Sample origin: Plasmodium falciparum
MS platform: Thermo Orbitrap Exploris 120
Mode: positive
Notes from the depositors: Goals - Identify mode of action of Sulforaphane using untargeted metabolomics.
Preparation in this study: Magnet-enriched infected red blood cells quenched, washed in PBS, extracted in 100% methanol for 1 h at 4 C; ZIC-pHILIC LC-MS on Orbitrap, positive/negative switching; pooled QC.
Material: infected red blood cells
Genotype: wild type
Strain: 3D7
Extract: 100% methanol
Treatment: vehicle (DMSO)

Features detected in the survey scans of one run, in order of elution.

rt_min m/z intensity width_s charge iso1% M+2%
8.74 536.166 1.8e6 5 1 33 -
8.74 710.275 1.1e6 11 1 35 -
8.74 453.364 8.4e5 18 1 28 -
8.74 298.151 7.4e5 11 - - -
8.74 686.201 5.4e5 166 1 47 -
8.74 340.272 5.4e5 15 - - -
8.74 679.543 4.7e5 16 - - -
8.74 758.570 4.2e5 26 - - -
8.74 595.276 3.5e5 11 - - -
8.74 263.608 3.0e5 15 - - -
8.74 698.526 2.9e5 47 - - -
8.74 370.234 2.5e5 7 - - -
8.74 99.055 2.1e5 55 - - -
8.76 349.265 1.6e6 74 - - -
8.76 277.062 1.2e6 16 - - -
8.76 280.139 9.1e5 17 - - -
8.76 213.095 7.8e5 27 - - -
8.76 343.190 7.1e5 12 - - -
8.76 788.617 6.2e5 15 - - -
8.76 130.159 6.0e5 62 - - -
8.76 327.206 4.5e5 16 - - -
8.76 340.244 4.4e5 6 - - -
8.76 785.054 4.2e5 5 - - -
8.76 904.697 3.6e5 16 - - -
8.76 172.116 3.3e5 57 - - -
8.76 732.554 3.1e5 11 - - -
8.76 173.128 3.1e5 17 - - -
8.76 399.191 2.9e5 14 - - -
8.77 318.166 1.8e6 13 - - -
8.77 425.207 1.5e6 28 1 20 -
8.77 471.354 1.3e6 137 - - -
8.77 75.613 1.3e6 192 - - -
8.77 472.176 1.2e6 14 - - -
8.77 194.085 9.5e5 26 - - -
8.77 245.186 8.7e5 39 - - -
8.77 747.271 5.8e5 9 1 72 -
8.77 840.290 5.3e5 8 - - -
8.77 370.110 4.9e5 18 - - -
8.77 840.577 3.8e5 12 - - -
8.77 355.223 3.4e5 75 - - -
8.77 251.070 2.8e5 12 - - -
8.77 578.274 2.3e5 45 - - -
8.79 455.217 1.0e6 27 - - -
8.79 139.050 8.3e5 17 - - -
8.79 679.550 5.3e5 22 - - -
8.79 840.148 4.3e5 9 - - -
8.79 190.107 4.0e5 67 - - -
8.79 439.183 3.7e5 20 - - -
8.79 260.106 2.8e5 15 - - -
8.79 526.874 2.2e5 6 - - -
8.80 70.065 4.0e5 5 - - -
8.80 529.254 3.9e5 13 - - -
8.80 228.117 2.9e5 15 - - -
8.80 237.196 2.5e5 30 - - -
8.80 80.037 2.5e5 56 - - -
8.82 683.264 5.5e5 16 - - -
8.82 784.204 2.6e5 7 3 85 -
8.82 475.873 2.5e5 10 - - -
8.82 398.204 2.3e5 11 - - -
8.83 388.157 2.7e6 10 1 16 10
8.83 905.080 7.0e5 3 - - -
8.83 904.852 5.4e5 9 - - -
8.83 684.582 4.2e5 8 - - -
8.83 161.092 3.7e5 17 - - -
8.83 184.064 3.4e5 14 - - -
8.83 259.202 2.2e5 50 - - -
8.85 174.112 1.1e6 14 - - -
8.85 355.172 6.4e5 10 - - -
8.85 684.683 5.2e5 10 - - -
8.85 760.646 4.1e5 20 - - -
8.85 189.131 3.8e5 15 - - -
8.85 348.257 3.5e5 38 - - -
8.85 233.915 2.3e5 16 - - -
8.86 423.183 1.8e6 55 - - -
8.86 194.118 9.6e5 47 - - -
8.86 904.927 6.6e5 5 - - -
8.86 340.273 5.6e5 20 2 39 -
8.86 276.728 4.8e5 50 - - -
8.86 365.207 2.6e5 61 - - -
8.86 342.265 2.5e5 14 - - -
8.86 151.057 2.1e5 5 - - -
8.88 453.317 3.5e5 20 - - -
8.88 855.601 2.7e5 7 - - -
8.88 787.604 2.2e5 10 - - -
8.89 188.128 2.8e6 16 - - -
8.89 166.089 1.5e6 37 - - -
8.89 162.112 1.1e6 15 - - -
8.89 784.337 6.1e5 4 - - -
8.89 70.065 4.8e5 6 - - -
8.91 234.077 2.9e6 62 - - -
8.91 138.055 2.1e6 12 1 8 -
8.91 104.053 1.9e6 11 - - -
8.91 95.060 1.2e6 101 - - -
8.91 112.087 1.1e6 140 - - -
8.91 361.146 6.3e5 12 - - -
8.91 980.254 6.1e5 19 - - -
8.91 186.124 5.9e5 91 - - -
8.91 905.159 4.7e5 20 - - -
8.91 227.168 4.1e5 19 - - -
8.91 315.159 3.0e5 39 - - -
8.91 340.747 2.8e5 34 - - -
8.91 598.417 2.1e5 25 - - -
8.92 840.505 5.5e5 16 1 45 -
8.92 894.420 4.7e5 12 - - -
8.92 765.228 4.3e5 12 1 49 -
8.92 102.055 3.8e5 17 - - -
8.92 717.468 3.1e5 35 - - -
8.92 841.579 3.0e5 7 - - -
8.92 340.774 2.2e5 9 - - -
8.92 186.112 2.1e5 14 - - -
8.94 250.051 1.1e6 58 - - -
8.94 515.225 4.5e5 16 - - -
8.94 980.006 2.8e5 15 - - -
8.94 784.964 2.1e5 19 - - -
8.95 453.364 8.0e5 6 - - -
8.95 760.536 7.7e5 5 - - -
8.95 840.361 6.2e5 17 - - -
8.95 857.379 3.7e5 17 1 68 -
8.95 718.471 2.3e5 6 - - -
8.97 348.773 7.4e5 39 - - -
8.97 212.090 7.3e5 28 - - -
8.97 395.215 6.5e5 44 - - -
8.97 187.103 4.8e5 9 - - -
8.97 679.481 2.6e5 22 - - -
8.98 225.131 5.2e5 39 - - -
8.98 453.371 4.3e5 35 - - -
8.98 189.112 4.0e5 17 - - -
8.98 905.235 3.6e5 5 - - -
8.98 187.115 3.5e5 13 - - -
8.98 213.178 3.3e5 37 - - -
8.98 679.561 2.3e5 21 - - -
9.00 398.196 2.8e6 19 1 16 -
9.00 443.196 7.0e5 13 - - -
9.00 187.102 5.2e5 17 - - -
9.00 212.103 5.0e5 9 - - -
9.00 785.055 5.0e5 6 - - -
9.00 187.113 4.8e5 21 - - -
9.00 201.087 3.5e5 14 - - -
9.00 684.783 3.4e5 12 - - -
9.00 684.482 3.2e5 10 - - -
9.00 656.253 2.6e5 47 - - -
9.00 284.135 2.4e5 17 - - -
9.00 274.158 2.2e5 12 - - -
9.00 369.239 2.1e5 17 - - -
9.02 104.071 2.2e6 25 - - -
9.02 213.123 1.0e6 98 - - -
9.02 445.165 8.4e5 50 - - -
9.02 904.927 5.5e5 6 - - -
9.02 840.146 3.3e5 11 - - -
9.02 855.225 2.4e5 7 - - -
9.02 191.103 2.3e5 29 - - -
9.03 840.217 9.7e5 4 - - -
9.03 234.097 2.5e5 25 - - -
9.03 260.149 2.4e5 8 - - -
9.05 334.161 6.7e5 18 - - -
9.05 784.272 4.3e5 6 - - -
9.06 70.065 8.2e5 11 - - -
9.06 413.276 4.5e5 17 - - -
9.06 679.548 3.6e5 10 - - -
9.06 840.077 3.3e5 9 2 88 -
9.06 719.635 2.3e5 7 - - -
9.08 416.185 1.0e6 14 1 21 -
9.08 340.246 6.8e5 23 - - -
9.08 349.274 3.3e5 12 - - -
9.08 279.159 2.1e5 39 - - -
9.09 170.140 2.4e5 47 - - -
9.09 217.111 2.3e5 16 - - -
9.09 173.128 2.1e5 18 - - -
9.11 288.203 5.4e5 19 - - -
9.11 300.278 3.4e5 45 - - -
9.11 257.124 2.8e5 19 - - -
9.11 720.321 2.4e5 17 - - -
9.11 301.179 2.1e5 51 - - -
9.12 349.767 7.8e5 63 - - -
9.12 429.210 6.2e5 25 - - -
9.12 497.337 4.5e5 62 1 38 -
9.12 684.383 4.0e5 4 - - -
9.14 260.197 3.8e5 27 - - -
9.14 279.093 2.9e5 94 - - -
9.14 74.060 2.5e5 40 - - -
9.15 459.191 4.4e5 14 - - -
9.15 472.232 2.1e5 21 - - -
9.17 904.851 7.2e5 9 - - -
9.17 104.107 4.5e5 4 - - -
9.17 760.758 3.2e5 8 - - -
9.17 168.069 2.9e5 28 - - -
9.18 840.433 5.0e5 12 - - -
9.18 441.202 2.3e5 18 - - -
9.20 130.086 1.1e6 5 - - -
9.20 217.125 2.6e5 8 - - -
9.21 340.273 7.0e5 25 2 38 -
9.21 810.133 5.7e5 11 1 32 -
9.21 227.183 4.1e5 38 - - -
9.21 863.458 3.3e5 11 - - -
9.21 229.182 3.1e5 12 - - -
9.21 198.124 3.0e5 17 - - -
9.21 840.074 2.9e5 5 - - -
9.21 904.618 2.4e5 16 - - -
9.21 855.476 2.3e5 6 - - -
9.21 684.884 2.2e5 10 - - -
